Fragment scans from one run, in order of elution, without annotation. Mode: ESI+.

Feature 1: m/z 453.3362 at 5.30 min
95.0856;100
109.1012;97
107.0856;93
121.1012;91
133.1012;86
119.0856;76
159.1169;76
145.1012;72
147.1168;71
81.0701;67
93.0699;66
435.3324;60
173.1324;59
135.1167;56
187.1481;55
201.1638;46
161.1326;46
123.1168;45
105.0699;45
171.1168;42
189.1636;41
175.1481;40
163.1117;39
185.1325;39
157.1011;36
149.1325;35
199.1482;35
205.1587;33

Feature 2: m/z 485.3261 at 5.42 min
485.3297;100
95.0856;27
107.0855;23
467.3168;23
109.1013;22
121.1011;21
81.0700;19
119.0855;16
147.1167;15
145.1012;15
135.1166;15
149.0961;15
123.1170;14
159.1170;14
133.1010;13
69.0703;13
93.0700;13
421.3114;13
105.0700;12
243.1753;12
175.1480;12
187.1483;11
161.1325;11
173.1321;10
157.1021;9
449.3099;9
185.1324;9
163.1486;9

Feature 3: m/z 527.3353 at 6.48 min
527.3311;100
243.1749;18
463.3212;17
175.1483;15
291.1573;15
275.1599;15
444.3460;14
95.0856;13
119.0856;11
107.0858;11
109.1011;11
509.3242;10
161.0964;10
233.1141;9
121.0651;9
261.1453;9
121.1006;9
159.1161;9
81.0699;8
93.0697;8
219.1346;8
133.1006;8
161.1315;7
273.1454;7
187.1469;7
123.0799;7
201.1626;7
275.1256;7

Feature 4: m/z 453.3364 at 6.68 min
453.3392;100
407.3309;54
95.0855;46
203.1794;45
189.1637;43
133.1012;41
187.1481;39
109.1012;38
121.1012;38
147.1168;37
435.3271;37
161.1325;36
159.1169;35
107.0856;35
119.0855;34
201.1636;33
175.1480;31
173.1324;31
145.1012;31
163.1481;30
199.1480;29
217.1586;27
81.0701;25
135.1168;24
123.1167;24
149.1325;23
177.1637;22
205.1584;20

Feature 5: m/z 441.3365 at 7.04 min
95.0856;100
109.1012;97
107.0856;91
121.1012;89
81.0701;79
69.0702;68
135.1169;63
83.0857;60
119.0856;55
93.0699;52
149.1327;50
123.1168;49
133.1013;46
161.1327;42
191.1798;40
147.1170;40
189.1637;37
145.1011;36
159.1168;35
137.1324;35
105.0699;30
175.1480;30
97.1012;29
201.1636;28
163.1481;28
173.1326;27
177.1637;25
187.1484;25

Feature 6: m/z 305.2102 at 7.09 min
305.2089;100
179.1066;31
81.0701;17
71.0858;17
95.0855;13
99.0805;10
273.1848;9
93.0699;9
109.0648;9
107.0855;9
121.1012;9
81.0337;8
149.0961;8
105.0699;7
133.1010;7
69.0702;7
107.0491;7
161.0961;7
109.1012;7
119.0855;7
131.0856;7
83.0857;6
79.0544;6
67.0546;6
123.0804;6
287.2729;5
135.0804;5
177.0910;5

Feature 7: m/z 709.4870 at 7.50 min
209.1148;100
295.1519;85
367.2456;66
265.1411;58
365.2293;34
248.1384;29
96.0181;11
349.2350;9
195.0996;8
331.2246;8
309.1654;7
180.1131;7
179.1046;7
137.0942;6
281.1362;6
151.0364;6
291.1573;5
93.0708;5
235.1311;5
95.0855;4
249.1467;4
177.0890;4
443.8723;4
256.0774;4
293.2098;4
151.0731;4
120.1177;3
52.0759;3

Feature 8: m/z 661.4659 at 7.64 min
335.2193;100
661.4641;64
349.2356;46
209.1149;9
365.2310;9
353.2004;8
331.2232;6
353.2361;5
367.2471;5
351.2129;5
317.2091;5
195.0997;5
81.0702;5
93.0698;4
109.1010;4
83.0857;4
369.1870;3
431.7330;3
151.0851;3
69.0101;3

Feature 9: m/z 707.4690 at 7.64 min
209.1150;100
365.2299;79
265.1411;51
293.1357;42
307.1516;41
295.1523;22
363.2142;22
207.0995;21
221.1145;19
235.1304;16
367.2456;15
264.1348;15
248.1383;14
195.0986;12
96.0183;12
251.1252;9
263.1245;9
275.1252;9
180.1115;8
347.2191;8
179.1045;6
349.2349;5
109.0266;5
707.4747;4
165.0891;4
289.1433;4
123.0416;4
277.1388;4

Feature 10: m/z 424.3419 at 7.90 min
284.2220;100
424.3383;52
95.0855;25
256.2279;20
109.1012;18
81.0701;16
69.0703;16
121.1012;14
107.0856;13
93.0701;12
324.2539;11
83.0855;10
123.1170;10
133.1011;9
147.1168;9
135.1172;8
100.1121;8
119.0857;8
156.1019;8
159.1167;7
161.1324;7
67.0546;7
110.1046;7
149.1326;7
97.1013;7
105.0699;7
145.1013;7
122.1047;7

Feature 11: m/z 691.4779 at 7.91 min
277.1411;100
291.1568;80
209.1148;66
265.1411;62
191.1041;45
295.1520;43
347.2200;35
349.2351;33
261.1464;31
205.1200;31
365.2289;27
691.4739;24
591.3839;18
96.0183;17
505.3502;14
248.1393;13
195.0993;12
221.1148;11
247.1303;8
109.0261;8
249.1462;8
331.2251;8
449.3237;8
123.0419;7
305.2084;6
233.1520;6
165.0890;6
235.1308;6

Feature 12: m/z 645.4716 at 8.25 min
349.2352;100
645.4704;48
319.2246;17
301.2139;7
331.2239;5
367.2458;2
121.1016;1
209.1159;1
109.1008;1
319.1879;1
81.0702;1
93.0702;1

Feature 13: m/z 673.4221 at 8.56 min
347.1836;100
261.1461;45
235.0940;42
247.0942;36
261.1107;24
349.2341;22
461.3258;22
361.1990;18
307.1151;17
264.0967;15
278.1126;15
293.0995;14
209.1153;13
247.1318;13
555.3310;10
175.1097;8
221.1148;8
275.1607;7
95.0858;6
347.2232;6
331.2227;5
363.1774;5
450.2726;5
359.1827;4
96.0184;4
106.1424;4
180.1114;4
121.1002;4

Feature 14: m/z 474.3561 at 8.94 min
196.0580;100
474.3599;13
179.0317;13
91.8701;2

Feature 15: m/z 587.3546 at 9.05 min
587.3539;100
278.1124;43
261.1103;32
261.1451;30
361.2354;26
249.1096;11
221.1148;10
219.1356;7
233.1508;7
277.1039;6
534.2683;5
81.0698;4
283.7769;4
324.1944;4
482.0590;4
254.9989;4
321.7421;4
91.8720;4
120.8337;4
149.0205;3

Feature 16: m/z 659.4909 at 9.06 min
659.4856;100
365.2299;33
367.2457;13
331.2243;12
205.1201;9
351.2526;8
263.1251;4
525.1559;4
277.1421;4
209.1148;3
287.8379;3
353.7551;3
129.8262;3
213.2596;3
116.0783;3
54.9425;3

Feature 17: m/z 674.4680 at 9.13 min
261.1462;100
209.1147;59
262.1497;59
210.1183;27
263.1256;25
488.3418;13
96.0181;12
264.1288;11
332.2292;11
175.1093;10
334.2428;9
275.1617;8
333.2390;8
331.2249;8
520.3685;6
674.4731;6
487.3391;5
261.1183;5
233.1501;5
276.1628;4
165.0887;4
219.1359;4
363.2132;4
109.0262;3
519.3679;3
365.2298;3
235.1312;3
239.1230;3

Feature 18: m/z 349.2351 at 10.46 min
349.2350;100
165.8313;7
70.0433;6
134.8599;6
56.0741;5

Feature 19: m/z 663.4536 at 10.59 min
495.2653;100
439.2031;80
383.1406;58
551.3267;42
57.0704;40
327.0789;29
607.3935;13
307.9374;5
137.0991;5
290.0869;5

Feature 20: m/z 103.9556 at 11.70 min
62.9295;100
60.0813;38
58.0656;4
59.0736;1

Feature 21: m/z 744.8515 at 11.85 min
200.9523;100
64.9778;47
336.9270;26
226.9516;7
90.9767;6
404.9129;4
158.9646;4
385.0292;1
276.0953;1
716.6324;1
204.1735;1

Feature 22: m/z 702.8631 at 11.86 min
226.9517;100
158.9642;58
90.9767;53
362.9267;12
430.9141;3
294.9387;3
383.2851;1

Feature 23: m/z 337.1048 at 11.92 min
64.9778;100
337.1043;16
200.9516;14
90.9766;3
113.0896;1
164.9719;1

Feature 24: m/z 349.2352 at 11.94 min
349.2341;100
64.9780;19
175.0358;7
64.0827;6
54.0038;5

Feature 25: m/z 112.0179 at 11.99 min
70.9421;100
88.9524;76
89.0020;35
106.9629;19
98.0073;15
88.0043;1
79.9966;1

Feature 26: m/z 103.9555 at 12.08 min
97.0077;100
62.9295;55
78.9973;14
99.0033;10
58.0656;6
60.9869;5
60.0813;2
60.9581;1

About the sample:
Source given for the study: environmental samples
Instrument: Q Exactive
Preparation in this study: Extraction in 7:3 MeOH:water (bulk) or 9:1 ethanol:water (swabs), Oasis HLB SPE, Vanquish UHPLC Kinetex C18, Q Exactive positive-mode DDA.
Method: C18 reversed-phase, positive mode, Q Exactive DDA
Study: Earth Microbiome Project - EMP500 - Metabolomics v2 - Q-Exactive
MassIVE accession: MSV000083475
